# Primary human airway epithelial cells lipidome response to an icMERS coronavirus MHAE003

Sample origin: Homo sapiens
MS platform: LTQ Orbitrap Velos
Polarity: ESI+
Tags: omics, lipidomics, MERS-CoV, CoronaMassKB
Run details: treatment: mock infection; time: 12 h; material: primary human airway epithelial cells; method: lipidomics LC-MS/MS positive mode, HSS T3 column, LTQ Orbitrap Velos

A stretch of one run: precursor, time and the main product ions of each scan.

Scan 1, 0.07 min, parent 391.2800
374.1312 <0.095> / 373.3903 <0.186> / 355.4243 <0.039> / 347.1471 <0.032> / 334.0103 <0.035> / 333.1529 <0.043> / 331.3466 <0.055> / 289.2993 <0.035> / 280.2081 <0.049> / 279.1906 <1.000> / 260.9911 <0.265> / 167.0999 <0.139> / 149.0596 <0.964> / 113.0528 <0.294>

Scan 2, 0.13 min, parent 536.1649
415.0362 <0.458> / 359.0280 <0.155> / 344.9758 <0.199> / 341.0173 <0.066> / 299.0616 <1.000> / 281.0510 <0.536> / 239.0946 <0.069> / 225.0431 <0.033> / 223.0632 <0.093> / 221.0840 <0.102> / 167.0553 <0.188> / 149.0448 <0.475>

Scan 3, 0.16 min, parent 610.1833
418.9951 <0.076> / 415.0361 <0.096> / 400.9846 <0.096> / 355.0695 <1.000> / 344.9759 <0.049> / 299.0615 <0.209> / 285.0093 <0.274> / 281.0508 <0.116> / 239.0946 <0.155> / 221.0839 <0.226> / 167.0553 <0.060> / 149.0447 <0.161>

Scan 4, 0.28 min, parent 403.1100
388.9245 <0.202> / 385.9983 <0.446> / 385.0838 <0.322> / 384.9893 <1.000> / 384.3335 <0.277> / 376.2818 <0.185> / 369.2901 <0.211> / 347.1387 <0.343> / 323.0195 <0.767> / 266.1548 <0.189> / 172.9086 <0.171> / 164.9765 <0.197> / 142.9371 <0.180> / 104.9332 <0.213>

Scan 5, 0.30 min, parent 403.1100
386.1393 <0.084> / 385.3630 <0.435> / 366.6962 <0.030> / 359.2112 <0.038> / 358.1582 <1.000> / 347.3870 <0.054> / 340.9493 <0.035> / 340.1649 <0.075> / 313.2604 <0.044> / 298.3126 <0.035>

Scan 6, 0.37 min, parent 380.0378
378.1753 <0.049> / 363.2916 <1.000> / 345.3835 <0.164> / 334.6753 <0.135> / 323.3287 <0.051> / 322.3210 <0.098> / 320.2619 <0.114> / 317.2690 <0.067> / 306.1198 <0.073> / 303.2652 <0.074> / 299.8212 <0.137> / 282.0943 <0.060> / 271.2965 <0.048> / 267.1918 <0.044>

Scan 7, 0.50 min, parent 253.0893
235.2784 <1.000> / 211.1971 <0.133> / 197.1476 <0.061> / 195.1694 <0.291> / 179.1939 <0.054> / 152.1857 <0.030> / 123.1669 <0.059>

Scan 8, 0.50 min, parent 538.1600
417.0346 <0.751> / 416.0374 <0.112> / 361.0259 <0.206> / 346.9742 <0.240> / 301.0587 <1.000> / 300.0628 <0.357> / 299.0616 <0.817> / 283.0482 <0.501> / 282.0515 <0.204> / 281.0511 <0.455> / 221.0842 <0.137> / 167.0552 <0.293> / 151.0415 <0.213> / 149.0449 <0.728>

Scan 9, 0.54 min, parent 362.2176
345.1631 <0.636> / 344.3742 <0.351> / 326.2922 <0.119> / 321.1732 <0.300> / 317.3406 <0.725> / 316.3501 <0.112> / 306.1973 <0.099> / 303.0969 <0.158> / 302.1082 <0.222> / 299.1566 <1.000> / 288.3448 <0.160> / 281.2813 <0.156> / 232.2227 <0.276> / 223.0578 <0.118>

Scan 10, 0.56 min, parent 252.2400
211.1963 <0.100> / 194.1867 <0.077> / 193.1818 <0.043> / 181.0262 <0.129> / 154.1986 <0.062> / 153.1666 <0.905> / 138.9373 <0.074> / 138.1292 <1.000>

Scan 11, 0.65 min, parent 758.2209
429.0876 <0.115> / 415.0359 <0.519> / 359.0281 <0.770> / 355.0694 <0.392> / 344.9779 <0.173> / 341.0163 <0.370> / 299.0614 <1.000> / 285.0099 <0.125> / 281.0509 <0.490> / 239.0949 <0.210> / 225.0424 <0.324> / 221.0837 <0.418> / 167.0555 <0.221> / 149.0447 <0.544>

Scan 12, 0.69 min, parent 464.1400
447.2625 <1.000> / 446.3931 <0.154> / 445.5013 <0.060> / 419.4433 <0.103> / 404.1610 <0.057> / 401.4371 <0.085>

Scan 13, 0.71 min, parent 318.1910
301.2943 <1.000> / 300.2627 <0.511> / 283.3143 <0.146> / 277.1031 <0.136> / 275.2927 <0.076> / 273.2611 <0.370> / 259.0373 <0.061> / 258.1276 <0.112> / 257.0092 <0.080> / 181.1223 <0.101> / 177.1818 <0.081> / 157.1686 <0.078> / 125.0745 <0.057> / 115.0517 <0.218>

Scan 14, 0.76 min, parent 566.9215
550.1732 <0.131> / 549.3669 <1.000> / 548.4590 <0.261> / 544.5118 <0.075> / 531.3607 <0.092> / 526.2079 <0.491> / 525.4664 <0.174> / 523.3472 <0.111> / 522.3617 <0.236> / 507.1511 <0.385> / 506.3431 <0.270> / 481.8146 <0.075> / 469.3528 <0.182> / 439.2049 <0.075>

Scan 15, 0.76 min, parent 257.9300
257.9323 <1.000> / 232.9770 <0.091> / 214.9614 <0.097> / 209.2479 <0.075> / 159.1685 <0.070> / 126.0331 <0.082> / 113.0593 <0.094>

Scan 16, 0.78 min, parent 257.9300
255.1050 <0.233> / 230.2024 <0.379> / 228.2756 <0.242> / 223.2716 <0.563> / 222.1297 <0.435> / 216.9852 <1.000> / 215.2334 <0.431> / 214.2696 <0.233> / 213.1866 <0.242> / 212.0535 <0.582> / 181.9280 <0.287> / 169.2005 <0.323> / 121.1251 <0.159> / 112.1249 <0.267>

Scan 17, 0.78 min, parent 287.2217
224.9642 <0.035> / 203.1275 <0.103> / 185.1168 <0.081> / 177.0673 <1.000> / 160.9760 <0.047> / 128.9530 <0.051> / 125.0001 <0.041> / 97.0048 <0.053>

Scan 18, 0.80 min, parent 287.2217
278.9927 <0.292> / 270.3131 <0.574> / 251.2990 <0.104> / 246.1709 <0.309> / 244.0414 <0.308> / 242.0440 <0.185> / 241.2636 <0.200> / 203.2535 <0.180> / 199.2424 <0.111> / 185.8034 <0.216> / 185.1929 <0.493> / 177.1508 <1.000> / 155.1544 <0.182> / 138.9893 <0.237>

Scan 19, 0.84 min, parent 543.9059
535.0149 <0.229> / 527.3883 <0.465> / 526.5009 <1.000> / 525.7061 <0.533> / 508.3667 <0.272> / 499.0014 <0.387> / 484.1185 <0.746> / 481.2860 <0.219> / 463.3561 <0.284> / 446.1238 <0.233> / 441.3352 <0.264> / 436.1457 <0.177> / 364.4383 <0.224> / 251.1032 <0.168>

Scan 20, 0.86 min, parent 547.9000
531.5021 <0.722> / 530.2475 <1.000> / 529.4607 <0.385> / 517.0435 <0.258> / 512.6990 <0.444> / 504.2003 <0.174> / 503.4808 <0.191> / 490.3596 <0.218> / 488.0918 <0.325> / 485.4586 <0.425> / 450.2141 <0.154> / 396.1978 <0.170> / 329.4056 <0.149> / 209.0421 <0.407>

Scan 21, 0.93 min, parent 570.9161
554.3890 <0.341> / 553.5592 <0.631> / 552.6688 <1.000> / 535.4199 <0.250> / 530.1472 <0.722> / 527.5418 <0.265> / 525.7155 <0.312> / 510.8290 <0.543> / 508.5287 <0.197> / 507.2559 <0.318> / 473.3972 <0.232> / 431.2556 <0.530> / 367.4514 <0.154> / 337.3831 <0.179>

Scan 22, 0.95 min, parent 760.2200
743.2590 <0.195> / 742.4865 <0.264> / 741.7601 <0.349> / 575.8727 <0.316> / 505.2800 <1.000> / 504.4477 <0.635> / 503.3059 <0.218> / 431.3460 <0.693> / 430.2862 <0.299> / 429.2095 <0.243> / 356.3557 <0.178> / 355.2380 <0.255> / 283.2411 <0.408> / 281.2611 <0.759>

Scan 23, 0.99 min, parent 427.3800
410.3745 <0.066> / 409.3912 <0.136> / 398.2132 <0.037> / 368.1777 <0.038> / 367.4357 <0.046> / 315.3909 <0.253> / 297.1455 <0.131> / 287.3346 <0.231> / 269.2408 <1.000> / 185.2382 <0.182> / 129.0395 <0.097>

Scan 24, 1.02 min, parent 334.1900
317.3106 <0.648> / 316.3893 <1.000> / 299.2658 <0.140> / 292.1073 <0.131> / 276.1572 <0.308> / 275.2922 <0.124> / 271.2312 <0.312> / 257.1223 <0.214> / 241.2202 <0.238> / 236.0739 <0.201> / 215.2480 <0.134> / 204.1927 <0.129> / 187.1532 <0.246> / 149.1106 <0.248>

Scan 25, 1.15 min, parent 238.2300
221.2623 <0.118> / 202.1491 <0.041> / 198.0706 <0.056> / 197.0322 <0.387> / 196.2012 <0.148> / 193.2163 <0.084> / 183.0677 <0.031> / 166.9713 <0.115> / 166.2141 <1.000> / 139.9769 <0.048> / 139.1420 <0.397> / 138.1600 <0.379> / 127.0571 <0.055> / 124.1320 <0.198>

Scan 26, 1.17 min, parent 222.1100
205.0583 <0.086> / 194.1695 <0.302> / 187.0990 <0.102> / 181.0034 <0.261> / 179.1874 <0.035> / 178.2068 <1.000> / 165.1682 <0.186> / 163.1395 <0.135> / 139.1814 <0.061> / 125.1599 <0.038>

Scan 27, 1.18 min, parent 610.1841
418.9950 <0.082> / 415.0362 <0.098> / 400.9843 <0.079> / 355.0696 <1.000> / 344.9756 <0.042> / 299.0615 <0.209> / 285.0095 <0.302> / 281.0510 <0.114> / 239.0946 <0.161> / 221.0840 <0.243> / 167.0555 <0.058> / 149.0448 <0.157>

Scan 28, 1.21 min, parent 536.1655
415.0364 <0.451> / 359.0286 <0.155> / 344.9762 <0.210> / 341.0181 <0.067> / 299.0617 <1.000> / 281.0511 <0.530> / 239.0948 <0.063> / 225.0427 <0.042> / 223.0636 <0.087> / 221.0840 <0.094> / 167.0554 <0.181> / 149.0448 <0.484>

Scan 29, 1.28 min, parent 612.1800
420.9920 <0.301> / 402.9842 <0.257> / 357.0675 <1.000> / 356.0707 <0.363> / 355.0699 <0.621> / 301.0593 <0.329> / 299.0616 <0.459> / 287.0067 <0.742> / 286.0099 <0.320> / 285.0094 <0.926> / 239.0947 <0.366> / 221.0841 <0.693> / 167.0554 <0.251> / 149.0448 <0.732>

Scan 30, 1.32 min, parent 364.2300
347.2505 <0.247> / 346.3538 <1.000> / 329.2798 <0.196> / 319.2369 <0.194> / 306.3433 <0.178> / 304.9701 <0.181> / 304.1154 <0.290> / 301.2319 <0.315> / 251.2127 <0.293> / 248.2549 <0.284> / 169.2084 <0.217> / 123.1647 <0.189> / 115.1199 <0.172> / 99.1384 <0.182>

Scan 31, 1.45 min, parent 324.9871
308.0528 <0.118> / 307.3223 <1.000> / 306.3134 <0.155> / 279.2774 <0.134> / 269.2152 <0.059> / 267.2208 <0.147> / 266.1771 <0.100> / 265.2445 <0.224> / 251.1686 <0.075> / 237.2963 <0.051> / 191.1539 <0.080> / 183.1748 <0.091> / 164.9915 <0.067> / 127.1626 <0.068>

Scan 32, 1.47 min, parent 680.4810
663.7322 <0.138> / 663.1048 <0.329> / 662.3666 <1.000> / 637.1744 <0.288> / 636.2974 <0.155> / 635.5916 <0.137> / 621.0396 <0.146> / 620.2725 <0.135> / 617.5574 <0.551> / 595.2194 <0.219> / 590.0798 <0.199> / 583.3259 <0.177> / 540.3083 <0.128> / 281.8130 <0.132>

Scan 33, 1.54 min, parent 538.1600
417.0342 <0.828> / 361.0255 <0.303> / 346.9740 <0.344> / 301.0586 <1.000> / 300.0622 <0.362> / 299.0617 <0.944> / 283.0482 <0.524> / 282.0515 <0.216> / 281.0512 <0.499> / 223.0653 <0.162> / 221.0837 <0.133> / 167.0556 <0.298> / 151.0414 <0.225> / 149.0448 <0.808>

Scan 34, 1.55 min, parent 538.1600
521.2955 <1.000> / 520.1718 <0.104> / 505.2390 <0.420> / 283.2350 <0.117> / 282.1828 <0.038> / 281.3104 <0.083>

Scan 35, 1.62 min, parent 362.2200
354.1906 <0.119> / 345.2136 <0.941> / 344.0705 <1.000> / 327.2254 <0.266> / 320.7638 <0.264> / 319.0979 <0.270> / 318.2494 <0.145> / 317.0916 <0.617> / 311.1937 <0.154> / 304.1418 <0.216> / 303.0648 <0.132> / 302.1963 <0.272> / 299.2758 <0.153> / 232.1676 <0.250>

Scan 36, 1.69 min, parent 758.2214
429.0881 <0.116> / 415.0361 <0.504> / 359.0283 <0.718> / 355.0703 <0.318> / 344.9758 <0.224> / 341.0168 <0.306> / 299.0614 <1.000> / 285.0096 <0.091> / 281.0511 <0.536> / 239.0946 <0.235> / 225.0428 <0.354> / 221.0838 <0.316> / 167.0554 <0.221> / 149.0446 <0.550>

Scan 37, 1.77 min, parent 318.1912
301.3309 <1.000> / 300.3439 <0.510> / 277.0508 <0.159> / 273.3376 <0.071> / 272.3409 <0.212> / 258.1004 <0.171> / 257.0953 <0.074> / 233.2583 <0.074> / 204.9973 <0.053> / 200.9573 <0.127> / 192.0219 <0.061> / 157.1751 <0.248> / 155.0856 <0.125> / 147.1583 <0.065>

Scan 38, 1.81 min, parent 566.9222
549.4453 <0.696> / 548.7562 <0.907> / 544.1396 <0.216> / 526.1278 <1.000> / 524.3093 <0.208> / 523.3184 <0.200> / 522.2725 <0.590> / 511.7966 <0.202> / 509.5708 <0.199> / 507.2491 <0.402> / 503.3747 <0.204> / 469.3038 <0.274> / 467.3311 <0.176> / 421.8388 <0.239>

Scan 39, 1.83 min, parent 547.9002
539.2854 <0.124> / 531.4355 <0.217> / 530.5986 <1.000> / 529.6725 <0.773> / 519.8317 <0.112> / 504.1692 <0.112> / 503.4068 <0.181> / 488.3014 <0.463> / 485.4841 <0.279> / 484.5393 <0.107> / 472.4477 <0.102> / 467.3798 <0.173> / 459.3912 <0.124> / 420.8083 <0.119>

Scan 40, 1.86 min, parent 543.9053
527.4257 <1.000> / 526.4907 <0.941> / 525.4653 <0.459> / 500.2845 <0.464> / 498.8661 <0.338> / 484.1917 <0.606> / 483.2377 <0.245> / 481.8879 <0.334> / 481.1620 <0.511> / 458.4629 <0.225> / 446.1320 <0.238> / 445.5120 <0.367> / 440.2822 <0.304> / 201.1899 <0.216>

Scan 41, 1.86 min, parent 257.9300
257.9324 <1.000> / 256.0451 <0.096> / 229.8337 <0.072> / 178.7794 <0.078> / 160.9938 <0.079> / 145.8963 <0.070> / 141.8646 <0.080> / 115.0963 <0.067>

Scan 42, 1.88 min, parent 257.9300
241.2963 <1.000> / 240.2743 <0.548> / 239.2684 <0.264> / 229.2485 <0.067> / 217.1658 <0.386> / 216.2514 <0.131> / 214.1140 <0.072> / 198.7621 <0.105> / 198.1120 <0.150> / 197.2305 <0.158> / 183.1742 <0.093> / 173.1767 <0.102> / 170.1235 <0.070> / 111.1182 <0.114>

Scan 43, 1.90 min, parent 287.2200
270.2376 <0.189> / 269.2358 <0.166> / 259.2430 <0.032> / 245.2290 <1.000> / 242.2696 <0.060> / 241.2657 <0.073> / 227.1156 <0.174> / 221.1477 <0.044> / 201.1761 <0.032> / 187.1973 <0.052> / 185.1848 <0.091> / 177.1730 <0.131> / 167.1865 <0.030>

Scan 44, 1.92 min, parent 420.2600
403.2719 <1.000> / 402.3647 <0.734> / 385.3459 <0.135> / 376.4039 <0.224> / 375.2841 <0.406> / 366.2656 <0.117> / 360.8020 <0.351> / 357.2648 <0.475> / 341.4050 <0.113> / 335.1232 <0.135> / 322.2927 <0.177> / 299.0293 <0.160> / 279.3293 <0.114> / 276.2778 <0.240>

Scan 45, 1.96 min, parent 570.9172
562.0901 <0.233> / 554.4709 <0.232> / 553.3449 <1.000> / 552.2723 <0.377> / 544.0471 <0.256> / 535.5256 <0.249> / 533.9580 <0.307> / 530.1532 <0.463> / 529.0225 <0.325> / 525.7615 <0.275> / 513.3002 <0.254> / 511.1348 <0.594> / 510.3725 <0.228> / 473.2872 <0.458>

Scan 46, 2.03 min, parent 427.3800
409.2841 <0.216> / 367.0969 <0.055> / 343.1536 <0.037> / 337.3271 <0.046> / 315.3040 <0.221> / 299.9889 <0.039> / 269.2538 <1.000> / 185.2050 <0.055> / 129.1089 <0.113> / 111.1087 <0.061>

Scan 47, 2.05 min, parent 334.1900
317.3796 <1.000> / 315.0836 <0.196> / 312.3504 <0.140> / 298.6999 <0.202> / 289.2870 <0.654> / 283.9121 <0.251> / 280.7343 <0.156> / 276.1831 <0.144> / 275.0726 <0.348> / 274.2024 <0.163> / 262.1472 <0.200> / 204.0557 <0.162> / 153.1854 <0.172> / 109.0949 <0.303>

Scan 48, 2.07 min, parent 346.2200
329.2856 <0.782> / 328.2014 <1.000> / 318.3660 <0.147> / 311.2836 <0.236> / 305.0019 <0.127> / 304.2809 <0.234> / 302.1536 <0.172> / 301.2818 <0.643> / 286.1914 <0.568> / 284.2209 <0.162> / 283.3367 <0.679> / 239.2568 <0.132> / 151.1833 <0.103> / 138.9730 <0.143>

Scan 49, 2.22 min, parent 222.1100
205.8065 <0.064> / 205.1856 <0.038> / 204.2489 <0.509> / 193.2456 <0.038> / 181.9644 <0.058> / 180.1631 <0.205> / 178.1824 <1.000>

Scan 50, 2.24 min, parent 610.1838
418.9953 <0.085> / 415.0362 <0.101> / 400.9847 <0.097> / 355.0700 <1.000> / 344.9764 <0.050> / 299.0618 <0.210> / 285.0096 <0.272> / 281.0512 <0.110> / 239.0947 <0.161> / 221.0842 <0.222> / 167.0554 <0.066> / 149.0450 <0.148>

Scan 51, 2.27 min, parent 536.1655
415.0366 <0.438> / 359.0285 <0.163> / 344.9763 <0.203> / 341.0171 <0.070> / 299.0617 <1.000> / 281.0512 <0.502> / 239.0949 <0.056> / 223.0635 <0.093> / 221.0842 <0.091> / 167.0554 <0.185> / 149.0449 <0.460>

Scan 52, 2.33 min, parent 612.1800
402.9814 <0.266> / 357.0670 <1.000> / 356.0697 <0.367> / 355.0683 <0.579> / 301.0578 <0.342> / 299.0614 <0.369> / 287.0064 <0.626> / 286.0096 <0.392> / 285.0093 <0.856> / 239.0948 <0.365> / 223.0806 <0.236> / 221.0839 <0.538> / 167.0551 <0.232> / 149.0447 <0.563>

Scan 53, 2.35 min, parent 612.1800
595.3987 <0.056> / 594.2388 <0.070> / 579.4066 <0.117> / 417.2981 <0.037> / 373.2964 <0.055> / 357.2308 <1.000> / 356.2431 <0.419> / 355.2459 <0.494> / 283.2062 <0.031> / 281.2270 <0.040>

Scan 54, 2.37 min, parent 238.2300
221.2509 <0.591> / 214.1508 <0.058> / 202.1164 <0.221> / 197.9206 <0.077> / 197.0652 <1.000> / 196.1815 <0.311> / 194.2064 <0.054> / 181.1087 <0.850> / 178.0642 <0.247> / 177.2011 <0.099> / 164.2062 <0.109> / 149.1771 <0.099> / 141.1640 <0.228> / 105.0985 <0.065>

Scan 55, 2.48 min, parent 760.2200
743.7474 <0.231> / 743.1208 <0.216> / 742.0874 <0.315> / 715.3958 <0.162> / 505.3142 <0.998> / 504.2877 <0.412> / 503.3068 <0.301> / 431.2324 <0.305> / 429.4106 <0.195> / 357.3151 <0.212> / 355.2309 <0.193> / 283.1727 <0.444> / 282.1921 <0.432> / 281.2277 <1.000>

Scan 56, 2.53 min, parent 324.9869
310.9383 <0.399> / 306.3808 <1.000> / 297.3385 <0.210> / 279.3010 <0.145> / 253.2177 <0.128> / 244.9440 <0.157> / 237.2869 <0.233> / 235.2274 <0.253> / 227.2407 <0.174> / 211.2017 <0.181> / 197.1391 <0.191> / 162.2009 <0.224> / 123.1186 <0.201> / 57.0261 <0.150>

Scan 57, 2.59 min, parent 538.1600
417.0342 <0.681> / 416.0369 <0.141> / 361.0260 <0.235> / 346.9740 <0.292> / 301.0587 <1.000> / 300.0618 <0.383> / 299.0614 <0.839> / 283.0482 <0.556> / 282.0518 <0.209> / 281.0511 <0.447> / 221.0839 <0.119> / 167.0552 <0.263> / 151.0414 <0.245> / 149.0448 <0.809>

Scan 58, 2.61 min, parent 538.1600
522.2473 <0.035> / 521.2856 <1.000> / 520.2556 <0.115> / 505.2594 <0.282> / 283.1445 <0.078> / 282.1779 <0.046> / 281.2155 <0.057>

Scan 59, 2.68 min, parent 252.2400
235.2478 <0.281> / 234.2497 <0.948> / 224.2283 <0.141> / 216.2746 <0.087> / 208.2133 <0.115> / 195.2399 <0.233> / 189.1180 <0.079> / 181.0033 <0.255> / 155.8888 <0.067> / 153.8833 <0.087> / 153.1482 <1.000> / 138.9984 <0.110> / 138.0849 <0.899> / 113.1247 <0.104>

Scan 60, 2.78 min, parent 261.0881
244.2024 <0.160> / 243.2145 <1.000> / 242.1920 <0.213> / 229.2012 <0.062> / 225.2784 <0.075> / 219.2751 <0.049> / 217.2328 <0.047> / 216.2197 <0.218> / 215.2234 <0.146> / 203.2523 <0.059> / 201.1984 <0.089> / 191.1751 <0.078> / 177.2264 <0.045> / 149.1350 <0.046>

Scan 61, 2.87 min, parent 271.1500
254.3152 <0.030> / 253.2902 <0.610> / 235.2863 <0.171> / 225.8376 <0.133> / 225.1879 <1.000> / 215.1627 <0.074> / 211.1966 <0.059> / 197.1927 <0.231> / 195.1157 <0.053> / 179.1086 <0.041> / 169.1340 <0.089> / 167.1539 <0.050> / 158.1458 <0.047> / 141.1676 <0.059>

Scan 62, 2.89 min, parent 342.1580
325.2517 <1.000> / 324.3128 <0.458> / 323.1828 <0.037> / 310.2605 <0.035> / 307.3546 <0.034> / 306.2939 <0.032> / 298.2217 <0.045> / 297.2518 <0.200> / 296.3043 <0.052> / 286.2215 <0.066> / 282.2368 <0.032> / 281.2548 <0.157> / 279.2927 <0.037> / 213.0146 <0.204>

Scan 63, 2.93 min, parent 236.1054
236.1045 <1.000> / 219.1017 <0.259> / 218.1163 <0.010> / 218.0937 <0.009> / 178.0626 <0.225> / 177.0548 <0.015> / 154.1225 <0.025> / 150.0314 <0.015> / 97.0887 <0.145>

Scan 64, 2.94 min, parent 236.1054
219.2294 <1.000> / 217.2697 <0.131> / 208.2667 <0.033> / 194.2150 <0.048> / 192.2409 <0.032> / 178.2254 <0.031> / 154.1700 <0.091> / 97.1241 <0.086>

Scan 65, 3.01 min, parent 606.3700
598.6523 <0.033> / 598.0105 <0.554> / 589.5436 <1.000> / 588.6707 <0.099> / 571.5319 <0.068>

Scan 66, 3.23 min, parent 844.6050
827.7097 <1.000> / 826.8007 <0.311> / 814.3513 <0.037> / 812.8499 <0.123> / 810.5991 <0.050> / 809.6321 <0.083> / 808.7230 <0.040> / 799.7919 <0.052> / 798.6661 <0.037> / 773.6204 <0.049> / 699.3805 <0.037> / 659.7218 <0.814> / 268.2045 <0.060> / 236.1578 <0.034>

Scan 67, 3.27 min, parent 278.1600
261.2608 <0.960> / 260.2874 <1.000> / 244.2702 <0.235> / 236.1660 <0.156> / 224.9772 <0.147> / 214.2280 <0.289> / 205.0685 <0.112> / 204.2209 <0.078> / 190.1895 <0.130> / 183.2068 <0.167> / 179.2293 <0.114> / 174.2021 <0.139> / 123.1328 <0.171> / 99.1272 <0.152>

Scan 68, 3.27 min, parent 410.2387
408.1485 <0.064> / 399.8610 <0.063> / 328.0862 <0.150> / 323.1800 <0.093> / 246.1061 <0.383> / 246.0791 <0.369> / 245.0756 <0.220> / 235.0977 <0.061> / 176.0374 <0.409> / 175.0339 <1.000> / 140.1449 <0.074> / 129.0112 <0.065> / 106.9182 <0.073> / 97.0648 <0.071>

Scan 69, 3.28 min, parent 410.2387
392.4034 <0.205> / 375.3678 <0.095> / 352.2984 <0.119> / 351.3078 <0.156> / 350.3649 <0.123> / 329.2339 <0.263> / 328.2234 <1.000> / 327.1812 <0.075> / 323.3792 <0.195> / 267.2499 <0.127> / 247.1663 <0.105> / 246.2013 <0.158> / 239.2980 <0.055> / 123.1627 <0.081>

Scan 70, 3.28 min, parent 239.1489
222.1978 <0.845> / 221.2562 <0.191> / 207.1862 <0.449> / 206.2337 <0.324> / 192.1829 <0.107> / 177.2158 <0.307> / 166.1311 <0.030> / 164.1438 <0.137> / 151.1178 <0.145> / 133.8739 <0.070> / 133.1275 <1.000> / 89.0789 <0.327>

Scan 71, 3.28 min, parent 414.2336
340.1772 <0.421> / 326.1655 <1.000> / 325.1623 <0.426> / 302.1443 <0.160> / 301.1410 <0.818> / 282.1388 <0.509> / 281.1360 <0.277> / 252.1651 <0.275> / 210.0811 <0.208> / 196.1023 <0.234> / 195.0994 <0.321> / 189.0153 <0.196> / 181.0843 <0.303> / 104.9923 <0.221>

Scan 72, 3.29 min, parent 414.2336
406.4450 <0.674> / 396.3129 <0.379> / 354.4035 <0.494> / 353.3669 <0.378> / 340.3232 <0.715> / 339.3418 <0.421> / 333.2028 <0.473> / 332.1728 <0.717> / 326.2855 <0.691> / 325.3331 <1.000> / 282.3102 <0.655> / 281.2774 <0.695> / 251.1400 <0.671> / 195.2095 <0.554>

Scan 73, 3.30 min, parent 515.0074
268.9983 <0.538> / 186.9951 <1.000> / 104.9923 <0.388>

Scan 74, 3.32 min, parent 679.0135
268.9982 <1.000> / 186.9951 <0.397> / 104.9922 <0.101>

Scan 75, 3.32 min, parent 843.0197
761.0919 <0.392> / 679.1454 <1.000> / 677.6464 <0.030> / 597.2015 <0.074> / 515.1459 <0.241>

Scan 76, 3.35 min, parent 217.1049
200.1159 <0.116> / 187.8406 <0.126> / 187.2311 <1.000> / 185.2151 <0.064> / 173.1911 <0.044> / 170.9496 <0.096> / 156.1020 <0.370> / 155.1665 <0.478> / 143.0048 <0.063> / 138.1834 <0.847> / 131.1166 <0.050> / 123.0988 <0.141> / 98.1044 <0.999> / 97.1325 <0.126>

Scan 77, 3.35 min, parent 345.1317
345.1300 <1.000> / 271.1504 <0.033> / 271.0945 <0.420> / 262.9817 <0.075> / 213.1096 <0.059> / 213.0522 <0.186> / 199.0363 <0.058> / 197.0783 <0.081> / 197.0567 <0.017> / 155.0681 <0.018> / 139.0730 <0.017> / 137.0574 <0.052> / 123.0417 <0.065> / 104.9924 <0.116>

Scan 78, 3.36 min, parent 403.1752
403.1705 <1.000> / 329.1605 <0.066> / 329.1342 <0.140> / 271.0943 <0.515> / 255.1200 <0.100> / 211.0941 <0.050> / 199.0365 <0.128> / 197.0781 <0.123> / 197.0572 <0.049> / 195.0989 <0.057> / 183.0626 <0.049> / 181.0835 <0.053> / 137.0573 <0.083> / 123.0416 <0.107>

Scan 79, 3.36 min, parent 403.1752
371.3535 <0.045> / 343.2910 <0.058> / 329.2531 <0.730> / 321.0287 <0.069> / 311.2728 <0.050> / 271.1842 <1.000> / 269.2252 <0.073> / 255.2133 <0.105> / 213.1234 <0.059> / 211.1636 <0.151> / 199.0877 <0.148> / 197.1312 <0.135> / 195.1647 <0.097> / 137.0896 <0.075>

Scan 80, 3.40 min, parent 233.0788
214.0999 <0.302> / 206.0810 <0.123> / 203.9046 <0.205> / 201.1235 <0.149> / 191.9319 <0.218> / 189.2003 <1.000> / 179.1790 <0.180> / 175.2080 <0.280> / 154.0901 <0.154> / 149.0867 <0.110> / 137.0957 <0.120> / 131.0069 <0.146> / 117.0019 <0.115> / 104.0824 <0.183>

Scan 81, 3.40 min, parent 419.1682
419.1667 <1.000> / 387.1399 <0.078> / 345.1302 <0.418> / 287.0886 <0.273> / 285.1104 <0.045> / 271.0938 <0.445> / 255.1200 <0.034> / 227.0676 <0.130> / 213.1077 <0.030> / 213.0520 <0.411> / 199.0365 <0.054> / 197.0571 <0.056> / 139.0154 <0.033> / 123.0416 <0.044>

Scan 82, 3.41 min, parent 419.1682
401.3518 <0.054> / 387.2867 <0.090> / 385.3778 <0.039> / 346.1795 <0.038> / 345.2769 <1.000> / 327.3260 <0.072> / 287.2328 <0.353> / 285.3202 <0.062> / 271.2080 <0.336> / 227.1739 <0.138> / 213.1548 <0.317> / 211.1869 <0.068> / 199.1664 <0.038> / 197.2283 <0.056>

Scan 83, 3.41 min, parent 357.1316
357.1298 <1.000> / 287.0076 <0.038> / 283.0943 <0.241> / 269.1345 <0.037> / 265.1060 <0.022> / 225.0520 <0.162> / 223.0743 <0.026> / 209.0780 <0.129> / 199.0364 <0.050> / 197.0777 <0.052> / 144.9273 <0.037> / 140.1431 <0.056> / 137.0571 <0.043> / 123.0415 <0.045>

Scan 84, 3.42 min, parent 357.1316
348.9569 <0.121> / 340.3307 <0.063> / 339.4209 <0.237> / 284.0287 <0.085> / 283.2392 <1.000> / 282.1771 <0.035> / 269.2944 <0.080> / 265.3325 <0.047> / 225.1623 <0.349> / 223.2668 <0.052> / 209.2391 <0.223> / 199.0728 <0.065> / 197.2523 <0.091> / 137.1530 <0.037>

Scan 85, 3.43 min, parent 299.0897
282.1928 <0.205> / 281.2873 <0.494> / 268.0698 <0.039> / 267.2604 <0.078> / 265.2333 <0.034> / 241.2914 <0.037> / 226.2432 <0.208> / 225.1763 <1.000> / 211.2227 <0.159> / 209.2516 <0.064> / 199.2516 <0.102> / 167.1696 <0.049> / 151.1819 <0.032> / 137.1034 <0.052>

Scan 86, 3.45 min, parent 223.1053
207.1058 <0.172> / 206.0632 <0.066> / 205.1996 <1.000> / 179.2074 <0.075> / 178.1953 <0.041> / 177.1664 <0.354> / 148.9797 <0.036> / 138.9235 <0.040> / 123.1666 <0.160> / 121.1162 <0.035>

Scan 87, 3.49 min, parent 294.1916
277.3011 <0.166> / 276.3032 <1.000> / 259.1714 <0.048> / 258.1053 <0.048> / 252.2239 <0.087> / 249.2471 <0.076> / 248.2843 <0.166> / 245.1931 <0.050> / 231.1952 <0.577> / 220.9129 <0.121> / 220.2605 <0.297> / 190.1905 <0.036> / 154.1646 <0.032> / 145.1136 <0.051>

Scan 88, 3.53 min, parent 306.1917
289.3030 <0.156> / 288.1614 <1.000> / 262.2002 <0.233> / 261.2568 <0.128> / 246.1694 <0.088> / 244.2991 <0.072> / 243.2570 <0.089> / 241.2763 <0.070> / 232.2262 <0.092> / 231.2353 <0.077> / 178.0276 <0.186> / 177.1678 <0.341> / 160.0507 <0.102> / 143.0839 <0.077>

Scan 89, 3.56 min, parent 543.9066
534.3466 <0.101> / 527.2806 <1.000> / 526.2315 <0.776> / 525.4688 <0.193> / 512.8051 <0.088> / 499.5133 <0.294> / 483.3083 <0.155> / 481.3977 <0.182> / 443.2890 <0.096> / 426.9456 <0.114> / 414.2953 <0.110> / 412.1010 <0.100> / 397.0569 <0.100> / 379.1454 <0.150>

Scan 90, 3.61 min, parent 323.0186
305.3217 <1.000> / 281.8665 <0.035> / 263.3211 <0.116> / 261.7298 <0.059> / 249.0970 <0.069> / 239.0977 <0.117> / 227.2738 <0.096> / 222.2304 <0.101> / 221.2479 <0.034> / 213.2537 <0.035> / 209.2367 <0.085> / 194.1819 <0.079> / 175.1227 <0.036> / 97.0240 <0.038>

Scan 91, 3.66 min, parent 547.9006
531.1005 <0.602> / 530.2796 <1.000> / 529.4355 <0.613> / 511.9137 <0.124> / 488.0033 <0.247> / 486.3245 <0.193> / 485.3010 <0.179> / 472.1213 <0.322> / 450.4306 <0.167> / 443.2916 <0.257> / 439.3513 <0.135> / 429.1674 <0.163> / 408.2577 <0.159> / 365.8956 <0.140>
